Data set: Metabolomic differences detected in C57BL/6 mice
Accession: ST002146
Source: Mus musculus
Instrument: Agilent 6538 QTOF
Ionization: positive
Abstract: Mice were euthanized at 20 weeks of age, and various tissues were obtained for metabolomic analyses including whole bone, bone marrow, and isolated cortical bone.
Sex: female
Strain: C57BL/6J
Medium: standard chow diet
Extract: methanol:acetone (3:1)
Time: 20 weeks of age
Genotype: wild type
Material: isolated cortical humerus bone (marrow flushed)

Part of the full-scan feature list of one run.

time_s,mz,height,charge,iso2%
284,168.156,1.3e3,-,-
285,354.204,6.5e3,-,-
285,797.515,4.3e3,-,-
285,348.286,3.6e3,-,-
285,307.254,3.4e3,-,-
285,356.223,3.0e3,-,-
285,131.959,1.9e3,-,-
285,881.488,1.3e3,-,-
285,179.149,1.2e3,-,-
287,852.480,5.9e3,1,50
287,800.542,5.0e3,1,-
287,502.284,4.8e3,1,-
287,465.350,3.2e3,-,-
287,240.235,3.0e3,-,-
287,526.282,2.8e3,-,-
287,910.436,2.7e3,1,88
287,921.483,2.4e3,-,-
287,145.166,2.3e3,-,-
287,710.440,2.1e3,-,-
287,954.430,1.8e3,-,-
287,161.106,1.8e3,-,-
287,952.420,1.7e3,-,-
287,856.488,1.6e3,-,-
287,898.480,1.5e3,-,-
287,927.404,1.3e3,-,-
288,229.149,6.1e3,-,-
288,808.473,5.6e3,-,-
288,479.241,3.6e3,2,-
288,894.463,3.5e3,1,79
288,695.924,3.2e3,-,-
288,288.209,2.0e3,-,-
288,822.526,2.0e3,-,-
288,811.492,1.9e3,-,-
288,153.133,1.9e3,-,-
288,968.392,1.9e3,1,96
288,955.435,1.8e3,1,61
288,953.426,1.7e3,-,-
288,946.396,1.5e3,-,-
288,980.440,1.4e3,-,-
288,938.449,1.2e3,1,-
289,828.482,4.6e3,1,-
289,818.551,4.6e3,1,-
289,870.463,4.5e3,1,46
289,112.046,2.5e3,-,-
289,868.447,2.3e3,1,-
289,840.535,2.3e3,1,-
289,935.490,2.1e3,-,-
289,886.437,2.1e3,1,74
289,928.420,2.0e3,1,74
289,192.020,1.8e3,-,-
289,229.976,1.6e3,-,-
289,844.457,1.5e3,1,-
289,133.072,1.3e3,-,-
289,909.430,1.3e3,-,-
289,884.414,1.2e3,1,-
289,988.380,1.2e3,-,-
289,986.373,1.2e3,-,-
291,214.003,5.0e3,-,-
291,147.087,4.9e3,-,-
291,461.263,3.8e3,-,-
291,198.121,3.1e3,-,-
291,395.222,2.1e3,-,-
291,914.461,1.9e3,-,-
291,135.098,1.8e3,-,-
291,289.119,1.7e3,-,-
291,296.289,1.6e3,-,-
291,110.093,1.5e3,-,-
291,931.443,1.4e3,-,-
291,489.298,1.3e3,-,-
292,704.409,6.5e3,2,-
292,722.504,4.6e3,1,-
292,756.578,3.5e3,-,-
292,693.944,3.2e3,2,-
292,282.271,1.9e3,-,-
292,338.337,1.6e3,-,-
292,287.932,1.4e3,-,-
293,804.483,3.2e3,-,-
293,480.300,2.7e3,-,-
293,707.958,2.6e3,2,-
293,157.105,2.0e3,-,-
293,874.487,1.6e3,-,-
293,864.448,1.4e3,-,-
293,823.524,1.2e3,-,-
295,738.493,6.9e3,1,-
295,732.579,5.5e3,-,-
295,760.477,4.2e3,-,-
295,483.354,2.9e3,-,-
295,728.903,2.7e3,-,-
295,846.461,2.4e3,1,-
295,848.476,1.9e3,-,-
296,179.997,5.3e3,-,-
296,676.520,3.8e3,-,-
296,488.290,3.2e3,-,-
296,714.497,2.8e3,1,-
296,311.113,2.7e3,-,-
296,462.272,1.3e3,-,-
297,717.512,6.6e3,-,-
297,720.421,5.3e3,-,-
297,717.940,2.5e3,-,-
297,256.255,1.2e3,-,-
299,692.516,6.5e3,-,-
299,415.208,4.7e3,1,-
299,123.939,2.8e3,-,-
299,678.529,2.5e3,-,-
299,161.101,2.1e3,-,-
299,271.960,2.1e3,-,-
299,297.811,1.5e3,-,-
300,272.793,2.4e3,-,-
300,119.082,1.7e3,-,-
300,349.176,1.5e3,-,-
300,149.110,1.4e3,-,-
302,243.057,3.9e3,-,-
302,198.855,2.0e3,-,-
302,109.081,1.9e3,-,-
303,222.190,2.0e3,-,-
303,861.535,1.9e3,-,-
303,274.790,1.6e3,-,-
303,885.541,1.5e3,-,-
303,797.004,1.5e3,-,-
303,415.725,1.2e3,-,-
303,501.754,1.2e3,-,-
304,726.923,2.6e3,-,-
304,715.948,2.6e3,-,-
304,399.353,2.0e3,-,-
304,299.807,1.8e3,-,-
304,420.283,1.7e3,-,-
304,390.706,1.4e3,-,-
304,842.564,1.2e3,-,-
306,718.928,3.8e3,-,-
306,180.899,3.2e3,-,-
306,282.277,2.0e3,-,-
306,457.707,1.6e3,-,-
306,486.616,1.4e3,-,-
306,508.617,1.2e3,-,-
307,856.534,7.7e3,1,-
307,828.502,7.1e3,-,-
307,425.748,4.4e3,2,-
307,742.430,3.6e3,2,-
307,165.985,2.8e3,-,-
307,270.792,2.4e3,-,-
307,281.839,2.3e3,-,-
307,439.761,2.1e3,-,-
307,305.148,2.1e3,-,-
307,448.660,2.0e3,-,-
307,811.522,1.7e3,-,-
307,750.916,1.6e3,-,-
307,800.542,1.5e3,-,-
307,339.797,1.4e3,-,-
307,492.642,1.3e3,-,-
307,401.748,1.3e3,-,-
307,310.303,1.2e3,-,-
307,753.969,1.2e3,-,-
308,205.063,5.5e3,-,-
308,371.320,4.9e3,1,-
308,703.532,2.5e3,-,-
308,100.956,1.9e3,-,-
308,268.257,1.9e3,-,-
308,538.511,1.3e3,-,-
310,176.002,3.9e3,-,-
310,453.157,2.9e3,-,-
310,839.549,2.2e3,-,-
310,154.021,2.0e3,-,-
310,393.302,2.0e3,-,-
310,446.665,1.9e3,-,-
310,739.949,1.7e3,-,-
310,333.906,1.3e3,-,-
310,214.136,1.3e3,-,-
310,196.128,1.2e3,-,-
311,837.536,6.6e3,1,-
311,858.517,4.3e3,1,36
311,120.097,2.8e3,-,-
311,530.279,2.7e3,-,-
311,816.543,1.5e3,-,-
311,223.878,1.4e3,-,-
311,370.737,1.2e3,-,-
312,343.287,6.5e3,1,-
312,766.521,2.2e3,-,-
312,504.625,1.5e3,-,-
312,777.556,1.3e3,-,-
312,450.658,1.2e3,-,-
314,315.088,3.1e3,-,-
314,381.243,2.1e3,-,-
314,808.503,1.8e3,-,-
314,554.282,1.7e3,-,-
314,274.784,1.6e3,-,-
314,312.777,1.5e3,-,-
314,562.582,1.2e3,-,-
314,800.405,1.2e3,-,-
315,740.451,4.4e3,-,-
315,523.270,2.2e3,-,-
315,506.619,1.7e3,-,-
315,552.261,1.5e3,-,-
315,388.708,1.5e3,-,-
315,809.502,1.5e3,-,-
317,840.564,2.7e3,1,-
317,737.529,2.3e3,-,-
317,771.507,2.3e3,-,-
317,748.935,2.0e3,-,-
317,501.294,1.6e3,-,-
317,832.501,1.5e3,-,-
317,222.885,1.3e3,-,-
317,149.115,1.3e3,-,-
317,796.572,1.2e3,-,-
317,546.604,1.2e3,-,-
318,258.812,4.1e3,-,-
318,740.943,3.3e3,-,-
318,369.265,2.3e3,-,-
318,810.512,2.1e3,-,-
318,399.750,1.8e3,-,-
318,798.527,1.4e3,-,-
318,857.507,1.4e3,-,-
318,274.790,1.3e3,-,-
319,814.546,3.8e3,-,-
319,577.512,2.8e3,1,-
319,834.509,2.5e3,-,-
319,316.769,1.5e3,-,-
319,488.652,1.4e3,-,-
319,330.748,1.4e3,-,-
319,111.088,1.3e3,-,-
319,782.432,1.2e3,-,-
319,882.511,1.2e3,-,-
321,812.533,7.4e3,1,-
321,196.860,3.2e3,-,-
321,791.554,3.1e3,-,-
321,296.044,2.8e3,-,-
321,272.793,1.9e3,-,-
321,648.618,1.7e3,-,-
321,490.645,1.6e3,-,-
321,256.255,1.4e3,-,-
321,331.204,1.2e3,-,-
321,566.574,1.2e3,-,-
322,447.761,6.2e3,2,-
322,893.463,6.0e3,1,29
322,872.534,5.0e3,1,-
322,788.534,4.7e3,1,-
322,900.564,4.4e3,1,-
322,461.778,4.3e3,2,-
322,439.251,4.2e3,-,-
322,451.744,2.2e3,-,-
322,439.747,1.8e3,-,-
322,200.857,1.3e3,-,-
323,199.985,2.0e3,-,-
323,457.707,1.6e3,-,-
323,207.010,1.5e3,-,-
323,298.040,1.5e3,-,-
323,370.737,1.2e3,-,-
325,256.818,7.1e3,-,-
325,383.147,2.4e3,-,-
325,449.146,2.4e3,-,-
325,341.125,1.6e3,-,-
325,153.116,1.4e3,-,-
325,341.794,1.4e3,-,-
325,1521.956,1.3e3,-,-
326,790.547,6.6e3,-,-
326,140.899,1.9e3,-,-
327,475.321,3.0e3,-,-
327,177.024,2.3e3,-,-
327,550.612,1.2e3,-,-
329,191.038,6.6e3,-,-
329,372.735,2.0e3,-,-
329,759.978,2.0e3,-,-
329,762.953,1.9e3,-,-
329,786.455,1.3e3,-,-
330,107.965,5.4e3,-,-
330,764.510,1.5e3,-,-
332,545.279,2.3e3,-,-
332,112.050,1.3e3,-,-
333,464.308,4.3e3,-,-
333,142.945,2.1e3,-,-
333,116.102,2.0e3,-,-
333,486.287,1.7e3,-,-
334,488.306,2.9e3,1,-
334,374.732,1.8e3,-,-
334,285.276,1.8e3,-,-
334,161.101,1.7e3,-,-
334,316.776,1.4e3,-,-
334,510.281,1.4e3,-,-
334,862.542,1.2e3,-,-
336,480.735,6.0e3,1,-
336,937.488,3.4e3,1,-
336,122.903,3.1e3,-,-
336,944.591,2.7e3,1,-
336,113.935,1.5e3,-,-
336,552.302,1.2e3,-,-
337,548.264,7.6e3,-,-
337,483.790,6.4e3,1,-
337,480.742,4.8e3,1,-
337,570.247,3.9e3,1,-
337,361.269,3.0e3,-,-
337,916.560,3.0e3,1,-
337,385.267,2.6e3,-,-
337,314.773,2.6e3,-,-
337,661.516,2.2e3,-,-
338,524.265,8.0e3,1,-
338,528.302,6.8e3,1,-
338,461.263,6.4e3,-,-
338,530.319,5.9e3,1,-
338,341.299,3.1e3,-,-
338,546.246,3.0e3,1,-
338,430.692,2.3e3,-,-
338,462.286,1.5e3,-,-
338,384.687,1.4e3,-,-
338,504.617,1.2e3,-,-
340,452.165,4.9e3,-,-
340,784.467,2.5e3,-,-
340,339.284,2.2e3,-,-
340,177.019,1.7e3,-,-
340,540.240,1.7e3,-,-
340,326.732,1.4e3,-,-
340,340.285,1.4e3,-,-
340,132.099,1.3e3,-,-
341,138.904,2.6e3,-,-
341,530.647,2.2e3,-,-
341,118.907,1.3e3,-,-
342,478.282,7.9e3,1,-
342,500.267,3.4e3,-,-
342,126.961,2.9e3,-,-
342,198.855,2.8e3,-,-
342,388.708,1.6e3,-,-
342,425.332,1.3e3,-,-
342,542.254,1.3e3,-,-
342,110.056,1.2e3,-,-
344,584.242,2.5e3,-,-
344,313.269,2.5e3,-,-
344,567.294,1.7e3,-,-
344,1221.976,1.6e3,-,-
344,625.515,1.4e3,1,-
344,149.110,1.3e3,-,-
344,285.271,1.2e3,-,-
345,254.821,6.1e3,-,-
345,933.532,4.7e3,-,-
345,651.526,3.0e3,1,-
345,328.727,1.4e3,-,-
346,476.269,5.4e3,1,-
346,460.262,5.0e3,-,-
346,498.247,2.6e3,-,-
346,153.120,1.6e3,-,-
346,193.159,1.6e3,-,-
346,342.302,1.2e3,-,-
346,632.624,1.2e3,-,-
348,887.556,8.0e3,1,23
348,164.925,8.0e3,-,-
348,931.515,6.7e3,1,-
348,103.127,3.1e3,-,-
348,989.474,2.6e3,-,-
348,411.312,1.7e3,-,-
348,315.088,1.7e3,-,-
348,955.517,1.4e3,-,-
348,144.137,1.3e3,-,-
348,1049.432,1.2e3,-,-
349,116.106,2.7e3,-,-
349,960.580,2.4e3,-,-
349,934.536,2.3e3,1,-
349,925.510,2.0e3,1,-
349,432.686,1.9e3,-,-
349,981.514,1.8e3,-,-
349,599.497,1.8e3,-,-
349,988.614,1.6e3,-,-
349,625.506,1.6e3,-,-
349,883.519,1.5e3,-,-
349,991.479,1.4e3,-,-
349,1047.436,1.2e3,-,-
349,490.321,1.2e3,-,-
351,505.805,6.4e3,2,-
351,965.539,6.2e3,1,-
351,283.833,2.3e3,-,-
351,371.145,2.1e3,-,-
351,907.522,2.1e3,-,-
351,881.502,2.0e3,-,-
351,495.766,1.9e3,-,-
351,316.776,1.5e3,-,-
351,489.305,1.4e3,-,-
351,947.493,1.4e3,-,-
351,502.603,1.2e3,-,-
352,493.105,5.2e3,1,-
352,468.341,3.5e3,1,-
352,912.553,2.7e3,1,-
352,569.052,2.3e3,-,-
352,393.081,2.0e3,-,-
352,120.078,1.9e3,-,-
352,158.066,1.5e3,-,-
352,165.922,1.4e3,-,-
352,161.101,1.3e3,-,-
353,440.308,4.9e3,1,-
353,603.523,3.3e3,-,-
353,885.536,3.2e3,-,-
353,900.541,2.2e3,1,-
353,670.995,1.8e3,-,-
353,471.817,1.5e3,-,-
353,622.995,1.4e3,-,-
353,627.012,1.4e3,-,-
353,182.958,1.3e3,-,-
353,728.950,1.2e3,-,-
355,369.265,3.7e3,2,-
355,611.039,3.6e3,1,85
355,737.529,3.0e3,-,-
355,945.272,2.2e3,-,-
355,470.820,2.0e3,-,-
355,151.126,1.9e3,-,-
355,509.080,1.9e3,-,-
